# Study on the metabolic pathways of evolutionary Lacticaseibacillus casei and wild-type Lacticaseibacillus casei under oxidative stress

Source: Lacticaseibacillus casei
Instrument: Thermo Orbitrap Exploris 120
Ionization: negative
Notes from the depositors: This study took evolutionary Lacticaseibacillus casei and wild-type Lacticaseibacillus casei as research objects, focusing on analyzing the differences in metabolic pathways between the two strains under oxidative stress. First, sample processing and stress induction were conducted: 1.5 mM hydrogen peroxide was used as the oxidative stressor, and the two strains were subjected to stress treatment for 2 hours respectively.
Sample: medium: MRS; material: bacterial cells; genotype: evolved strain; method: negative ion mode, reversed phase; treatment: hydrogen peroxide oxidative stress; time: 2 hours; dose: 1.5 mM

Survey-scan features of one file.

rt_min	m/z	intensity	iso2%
3.32	215.1039	6.3e5	-
3.32	717.8362	5.3e5	-
3.32	771.3724	4.9e5	-
3.32	452.2506	4.4e5	-
3.33	425.2050	2.8e6	-
3.33	452.2156	2.2e6	-
3.33	995.9559	8.2e5	-
3.33	444.2465	5.5e5	-
3.33	573.3622	4.9e5	-
3.33	213.0883	4.2e5	-
3.33	298.1412	3.2e6	-
3.33	624.3371	1.8e6	-
3.33	322.1542	1.6e6	-
3.33	447.2252	8.8e5	-
3.33	714.3317	7.9e5	-
3.33	853.4096	6.2e5	-
3.33	334.1178	5.1e5	-
3.33	290.1151	4.8e5	-
3.34	810.4028	9.1e5	-
3.34	786.4021	8.9e5	-
3.34	740.3587	8.6e5	-
3.34	689.2911	6.5e5	-
3.34	651.2563	6.5e5	-
3.34	371.1568	5.1e5	-
3.34	324.1572	3.1e6	-
3.34	546.7352	2.1e6	-
3.34	243.1717	1.7e6	-
3.34	314.1361	8.3e5	-
3.34	573.3259	7.0e5	-
3.34	499.2038	6.2e5	-
3.34	324.1931	5.5e5	-
3.34	449.2046	5.5e5	-
3.34	433.1366	5.2e5	-
3.34	709.3535	4.6e5	-
3.35	322.1148	1.5e6	-
3.35	284.1255	1.4e6	-
3.35	611.2684	9.2e5	-
3.35	739.3641	8.6e5	-
3.35	553.2634	7.6e5	-
3.35	612.3003	7.3e5	-
3.35	356.1466	1.5e6	-
3.35	252.0880	1.4e6	-
3.35	655.3428	7.7e5	-
3.35	445.2308	5.4e5	-
3.35	318.1100	5.2e5	-
3.35	528.2321	4.5e5	-
3.36	260.1044	2.1e6	-
3.36	596.2698	1.3e6	-
3.36	802.9073	1.0e6	-
3.36	287.1252	8.3e5	-
3.36	539.2843	7.5e5	-
3.36	470.1911	5.0e5	-
3.36	752.3961	5.0e5	-
3.36	144.0668	4.4e5	-
3.36	744.3408	3.0e6	14
3.36	509.2734	1.5e6	-
3.36	869.4396	1.2e6	-
3.36	293.1510	7.0e5	-
3.36	187.0726	6.0e5	-
3.36	606.3264	4.5e5	-
3.36	230.1149	4.3e5	-
3.36	330.2038	2.8e6	-
3.36	693.3224	1.8e6	-
3.36	551.3206	1.1e6	-
3.36	175.0614	9.9e5	-
3.36	804.3545	9.5e5	-
3.36	299.1154	8.2e5	-
3.36	325.1198	7.6e5	-
3.36	388.1517	5.8e5	-
3.36	528.2672	5.3e5	-
3.36	769.8499	4.5e5	-
3.36	765.3441	4.4e5	-
3.37	632.2696	3.6e6	7
3.37	433.2110	8.2e5	-
3.37	509.2382	5.5e5	-
3.37	350.1725	4.5e5	-
3.37	443.1789	3.2e6	-
3.37	555.3161	2.1e6	-
3.37	557.2949	8.0e5	-
3.37	274.1201	4.7e5	-
3.37	82.2668	4.1e5	-
3.38	271.1666	1.8e6	-
3.38	344.1829	1.8e6	-
3.38	491.2184	1.2e6	-
3.38	486.2573	7.2e5	22
3.38	911.9211	7.2e5	-
3.38	721.3898	6.9e5	-
3.38	405.2248	4.9e5	-
3.38	316.1882	2.6e6	-
3.38	610.2853	2.3e6	-
3.38	598.3215	1.9e6	-
3.38	342.1672	1.8e6	-
3.38	401.2408	1.3e6	-
3.38	834.9243	4.9e5	-
3.38	498.2946	4.7e5	-
3.38	573.2679	4.1e5	-
3.39	866.3915	2.1e6	12
3.39	805.4229	1.8e6	13
3.39	637.3573	6.5e5	-
3.39	339.1663	4.2e5	-
3.39	827.3973	4.2e5	-
3.39	726.3806	1.9e6	-
3.39	922.4290	1.1e6	-
3.39	678.2990	7.4e5	-
3.39	872.9187	6.2e5	-
3.39	738.3265	6.0e5	-
3.39	863.7829	4.6e5	-
3.40	553.2313	3.2e6	11
3.40	355.1625	3.0e6	-
3.40	733.3173	2.4e6	10
3.40	682.3414	2.2e6	-
3.40	545.2835	2.1e6	9
3.40	770.3722	2.0e6	-
3.40	312.1569	1.5e6	-
3.40	778.4119	1.4e6	-
3.40	771.3526	1.2e6	23
3.40	415.2202	8.9e5	-
3.40	227.1404	8.8e5	-
3.40	535.2889	5.5e5	-
3.40	558.2787	4.9e5	-
3.40	378.2036	4.7e5	-
3.40	666.7978	4.5e5	-
3.40	492.2239	4.3e5	-
3.40	414.2358	4.1e5	-
3.40	636.3011	3.4e6	6
3.40	592.2665	2.7e6	7
3.40	697.3174	1.9e6	-
3.40	545.2385	1.1e6	-
3.40	826.3977	8.9e5	-
3.40	263.1407	7.5e5	-
3.40	575.2834	6.7e5	-
3.40	447.1891	5.0e5	-
3.40	537.3050	4.9e5	-
3.40	561.2683	4.1e5	-
3.41	887.4285	2.3e6	15
3.41	358.1986	1.8e6	-
3.41	711.3336	1.2e6	-
3.41	189.0771	1.1e6	-
3.41	401.2047	1.1e6	-
3.41	685.3534	5.3e5	-
3.41	181.0621	5.1e5	-
3.41	475.2575	4.9e5	-
3.41	956.4507	4.1e5	57
3.41	300.1932	3.2e6	-
3.41	720.3044	2.0e6	-
3.41	223.1090	8.4e5	-
3.41	465.1990	8.4e5	-
3.41	812.4439	7.3e5	-
3.41	374.1572	6.9e5	-
3.41	794.8439	5.6e5	-
3.41	303.1201	5.6e5	-
3.42	640.3320	3.0e6	-
3.42	567.2789	9.3e5	-
3.42	843.8142	8.8e5	-
3.42	962.4547	8.7e5	-
3.42	413.1683	7.6e5	-
3.42	657.3232	7.2e5	-
3.42	774.3912	6.6e5	-
3.42	631.3108	6.5e5	-
3.42	479.2149	5.9e5	-
3.42	669.3124	5.3e5	-
3.42	389.1460	5.1e5	-
3.42	656.3260	5.1e5	-
3.42	419.2078	4.6e5	-
3.42	702.3324	7.7e5	-
3.42	514.2161	6.3e5	-
3.42	388.1725	5.7e5	-
3.42	137.0245	5.1e5	-
3.42	334.1777	4.7e5	-
3.43	608.3420	2.5e6	-
3.43	665.3639	1.9e6	-
3.43	690.3111	1.9e6	-
3.43	188.0930	1.8e6	-
3.43	441.2001	1.8e6	-
3.43	769.3754	1.5e6	-
3.43	811.4223	1.1e6	-
3.43	741.3791	8.9e5	-
3.43	272.1044	8.7e5	-
3.43	473.2259	7.5e5	-
3.43	413.2043	7.2e5	-
3.43	318.1464	6.9e5	-
3.43	565.2633	5.5e5	-
3.43	548.2001	5.2e5	-
3.43	630.3017	5.2e5	-
3.43	527.2840	2.6e6	-
3.43	854.4280	2.1e6	11
3.43	243.1717	1.9e6	-
3.43	568.2614	9.8e5	-
3.43	893.4395	9.1e5	-
3.43	202.0723	8.2e5	-
3.43	377.1939	5.9e5	-
3.43	324.1571	5.4e5	-
3.43	387.2251	5.3e5	-
3.43	79.3135	4.5e5	-
3.43	486.2931	4.3e5	-
3.43	779.8807	2.8e6	-
3.43	655.3430	2.1e6	-
3.43	328.2245	1.7e6	-
3.43	843.3373	4.9e5	-
3.44	490.1949	3.0e6	-
3.44	425.2044	2.9e6	-
3.44	298.0936	1.9e6	-
3.44	178.0512	8.6e5	-
3.44	648.3147	8.3e5	-
3.44	736.2972	5.0e5	-
3.44	760.3357	1.1e6	19
3.44	633.2714	9.4e5	50
3.44	698.3375	9.4e5	-
3.44	542.2285	4.8e5	-
3.44	459.2464	4.7e5	-
3.44	487.2411	4.6e5	-
3.44	555.2795	4.2e5	-
3.45	369.1781	1.8e6	-
3.45	401.2407	7.7e5	-
3.45	664.2955	6.2e5	-
3.45	403.1620	5.9e5	-
3.45	230.1036	5.7e5	-
3.45	721.3896	5.1e5	-
3.45	301.1406	5.0e5	-
3.45	944.4510	4.9e5	-
3.45	667.2892	4.7e5	-
3.45	421.1368	4.6e5	-
3.45	312.1568	2.3e6	-
3.45	314.1150	8.2e5	-
3.45	342.1196	6.6e5	-
3.45	348.1334	5.9e5	-
3.45	468.2473	5.9e5	-
3.45	467.2146	4.1e5	-
3.46	261.1247	2.1e6	-
3.46	819.4384	1.8e6	9
3.46	427.1843	1.6e6	-
3.46	440.2519	1.2e6	-
3.46	429.2359	1.0e6	-
3.46	383.1936	6.0e5	-
3.46	389.1833	5.1e5	-
3.46	797.3464	4.5e5	-
3.46	649.7881	2.4e6	-
3.46	770.4071	2.2e6	-
3.46	172.0770	1.0e6	-
3.46	173.0933	8.8e5	-
3.46	287.1252	8.1e5	-
3.46	330.1099	7.7e5	-
3.46	350.1723	6.6e5	-
3.46	638.2818	6.5e5	-
3.46	604.2394	4.6e5	-
3.46	220.0618	4.2e5	-
3.47	280.1194	1.5e6	-
3.47	72.2659	1.0e6	-
3.47	454.2676	1.0e6	-
3.47	724.3171	9.4e5	-
3.47	480.2834	7.5e5	-
3.47	659.3094	7.2e5	-
3.47	519.2672	7.0e5	-
3.47	686.3674	6.3e5	37
3.47	478.2420	5.3e5	-
3.47	440.2157	4.6e5	-
3.47	215.1039	2.0e6	-
3.47	541.2998	1.8e6	-
3.47	754.4124	1.3e6	-
3.47	190.0875	1.1e6	-
3.47	399.1889	9.7e5	-
3.47	646.2572	8.0e5	-
3.47	525.2325	5.6e5	-
3.47	564.2317	5.2e5	-
3.47	427.2564	4.9e5	-
3.47	272.1619	4.2e5	-
3.48	259.1302	2.7e6	-
3.48	397.2460	2.7e6	-
3.48	247.0727	6.9e5	-
3.48	334.1178	6.8e5	-
3.48	518.2625	6.3e5	-
3.48	302.1515	5.8e5	-
3.48	606.7642	5.6e5	-
3.48	910.9150	5.6e5	-
3.48	585.2676	4.5e5	-
3.48	318.1099	3.5e6	-
3.48	511.2892	3.1e6	-
3.48	525.3049	1.1e6	-
3.48	413.2408	5.5e5	-
3.48	243.0989	4.7e5	-
3.49	715.2794	2.7e6	12
3.49	691.3430	1.5e6	9
3.49	588.7465	1.0e6	-
3.49	479.2153	8.0e5	-
3.49	197.0934	6.9e5	-
3.49	501.2569	6.3e5	-
3.49	645.2750	5.5e5	-
3.49	567.2792	1.5e6	-
3.49	300.0993	1.4e6	-
3.49	243.1717	1.2e6	-
3.49	882.3564	6.2e5	-
3.49	633.2908	5.4e5	-
3.50	305.0704	3.0e6	-
3.50	202.0723	1.4e6	-
3.50	358.1775	4.9e5	-
3.50	483.2466	3.2e6	-
3.50	207.0301	2.2e6	-
3.50	169.9919	2.1e6	-
3.50	275.1040	1.5e6	-
3.50	277.0964	1.3e6	-
3.50	772.3808	1.1e6	-
3.50	342.1672	1.1e6	-
3.50	126.0020	8.9e5	-
3.50	197.1298	6.5e5	-
3.50	225.0408	5.1e5	-
3.50	721.3178	2.8e6	13
3.50	844.4346	8.6e5	-
3.50	642.3481	5.1e5	-
3.50	301.1405	4.4e5	-
3.51	634.2565	1.9e6	11
3.51	356.0989	1.5e6	-
3.51	915.4240	7.9e5	26
3.51	508.2416	6.9e5	-
3.51	443.2519	4.3e5	-
3.51	439.2206	1.4e6	-
3.51	173.0933	1.2e6	-
3.51	229.1196	1.2e6	-
3.51	130.0875	1.1e6	-
3.51	542.2474	9.7e5	-
3.51	427.2197	8.7e5	-
3.51	492.2575	8.1e5	-
3.51	770.3596	6.9e5	-
3.51	491.1789	6.0e5	-
3.52	320.1619	1.9e6	-
3.52	300.1358	7.4e5	-
3.52	535.2401	5.0e5	-
3.52	520.2501	4.3e5	-
3.52	858.4018	2.9e6	14
3.52	326.1725	2.9e6	-
3.52	328.2245	1.7e6	-
3.52	312.1569	1.3e6	-
3.52	482.2988	6.4e5	-
3.52	565.2636	6.1e5	-
3.52	364.2011	5.5e5	-
3.52	334.1776	5.5e5	-
3.52	448.2311	4.9e5	-
3.52	406.1391	4.9e5	-
3.52	705.3947	4.4e5	-
3.53	892.4552	2.0e6	-
3.53	674.3168	1.6e6	-
3.53	362.1492	1.0e6	-
3.53	75.8203	7.9e5	-
3.53	551.3202	5.1e5	-
3.53	385.2463	4.7e5	-
3.53	563.2926	4.4e5	-
3.53	178.0512	1.4e6	-
3.53	415.1991	7.2e5	-
3.53	362.1359	5.6e5	-
3.53	584.2139	4.7e5	48
3.53	387.1665	4.3e5	-
3.54	315.1201	2.5e6	-
3.54	357.2145	1.7e6	-
3.54	304.1042	1.2e6	-
3.54	378.1674	9.1e5	-
3.54	573.2895	7.4e5	-
3.54	70.3700	5.0e5	-
3.54	723.3692	4.6e5	-
3.54	477.1981	4.2e5	-
3.54	358.1985	2.5e6	-
3.54	91.0037	1.6e6	-
3.54	340.2243	1.0e6	-
3.54	366.1803	5.6e5	-
3.54	233.0571	5.6e5	-
3.54	421.2092	5.5e5	-
3.54	462.2466	4.2e5	-
3.55	626.3524	2.6e6	-
3.55	589.2379	1.4e6	-
3.55	202.9755	8.7e5	-
3.55	371.2302	8.2e5	-
3.55	404.1467	7.9e5	-
3.55	464.2254	5.1e5	-
3.55	83.7094	4.8e5	-
3.55	657.3263	2.8e6	9
3.55	332.1256	1.8e6	-
3.55	441.2359	1.6e6	-
3.55	344.2192	1.3e6	-
3.55	652.3683	9.2e5	-
3.55	673.3415	6.1e5	-
3.55	452.2156	6.0e5	-
3.55	449.2043	5.2e5	-
3.55	751.4373	4.9e5	-
3.56	884.4571	1.9e6	-
3.56	577.2637	8.4e5	38
3.56	342.2400	6.4e5	-
3.56	696.3466	6.1e5	-
3.56	350.1852	5.7e5	-
3.56	567.3154	5.1e5	-
3.56	675.2647	4.9e5	-
3.56	556.3372	6.7e5	-
3.56	273.0882	5.6e5	-
3.56	672.3365	4.7e5	-
3.56	572.3308	4.3e5	-
3.57	197.1297	1.5e6	-
3.57	304.1151	1.3e6	-
3.57	542.3206	1.1e6	-
3.57	819.3724	9.1e5	20
3.57	188.0929	6.8e5	-
3.57	602.3069	5.9e5	-
3.57	580.2992	5.4e5	-
3.57	471.2449	4.6e5	-
